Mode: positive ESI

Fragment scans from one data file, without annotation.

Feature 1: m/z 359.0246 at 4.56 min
56.8996/200;
112.8788/195;
160.0746/328;
173.0834/10000;
189.1027/1495;
304.2595/303

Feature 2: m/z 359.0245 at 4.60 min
63.9218/263;
99.9583/238;
127.9257/293;
151.1679/305;
154.1798/281;
173.0835/10000;
189.1022/1418;
232.9649/293

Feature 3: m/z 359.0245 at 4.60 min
76.8845/243;
158.0599/1251;
160.0762/269;
173.0832/10000;
189.1021/645;
215.8833/890;
215.9075/648;
259.8009/356

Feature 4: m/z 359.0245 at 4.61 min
61.0914/682;
130.0647/4016;
147.0670/590;
158.0600/10000;
160.0754/1448;
173.0832/8857;
220.0670/678

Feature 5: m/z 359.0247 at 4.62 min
173.0833/10000;
189.1021/1368;
253.8971/294;
304.2496/345

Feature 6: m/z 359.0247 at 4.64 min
135.1761/267;
160.0754/316;
173.0836/10000;
189.1019/1420

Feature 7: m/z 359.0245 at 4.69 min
60.0414/331;
158.0600/1750;
160.0762/572;
173.0835/10000;
189.1019/854;
215.8958/2157;
304.2531/431;
326.0995/388

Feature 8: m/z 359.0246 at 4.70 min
72.9110/354;
84.8783/396;
107.9998/307;
173.0832/10000;
189.1029/1541;
297.3393/346;
337.2019/426

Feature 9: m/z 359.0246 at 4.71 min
84.8941/416;
98.0983/436;
120.8694/426;
158.0601/924;
160.0741/553;
162.0914/492;
173.0831/10000;
189.1022/992;
215.8901/2125;
304.2503/435

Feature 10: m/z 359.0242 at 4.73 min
158.0600/728;
173.0832/10000;
189.1021/2012;
220.0528/618;
328.7762/417

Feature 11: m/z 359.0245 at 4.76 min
87.9406/523;
104.1012/528;
121.1057/555;
130.0654/968;
158.0596/7178;
160.0762/729;
162.0916/593;
173.0838/10000;
189.1019/616;
220.0465/777;
220.0665/794;
234.1017/533;
263.7684/547;
315.2958/548

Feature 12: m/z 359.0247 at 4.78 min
160.0762/728;
173.0833/10000;
180.1541/374;
189.1020/875

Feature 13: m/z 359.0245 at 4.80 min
64.0756/382;
91.1272/350;
158.0593/679;
160.0746/457;
173.0833/10000;
189.1019/708;
220.0546/552;
273.2911/404

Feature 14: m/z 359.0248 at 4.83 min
51.9511/344;
110.9730/422;
156.0143/390;
158.0596/673;
173.0835/10000;
189.1022/964;
220.0676/536

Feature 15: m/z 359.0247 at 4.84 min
53.0005/355;
173.0834/10000;
189.1025/635;
189.9516/388;
217.1550/369;
304.2616/794

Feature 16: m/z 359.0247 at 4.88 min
53.9713/1202;
59.0133/1018;
130.0653/2524;
155.8053/1105;
158.0596/10000;
160.0755/2573;
173.0835/7324;
220.0603/1511

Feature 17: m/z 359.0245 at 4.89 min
64.9806/396;
106.9007/447;
147.0034/463;
173.0834/10000;
189.1016/833;
220.0579/818

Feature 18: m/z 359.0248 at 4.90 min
160.0758/507;
173.0833/10000;
189.1016/704;
220.0449/705;
220.0676/681;
343.1606/512

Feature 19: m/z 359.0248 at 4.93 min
101.1304/1125;
110.0494/1375;
130.0652/2666;
158.0600/10000;
160.0758/1442;
173.0835/7139;
220.0533/1910

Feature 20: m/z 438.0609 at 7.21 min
58.0654/10000;
72.0808/7715;
73.0887/1064;
74.0965/159;
86.0963/264;
100.1121/9448;
119.0491/693;
121.0284/1062;
125.0152/449;
213.0909/5425;
225.0911/119;
245.0721/116

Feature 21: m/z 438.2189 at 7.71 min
58.0654/5308;
72.0807/6055;
73.0883/906;
100.1122/10000;
117.0089/706;
213.0902/4873;
304.2455/1141;
438.2224/6089
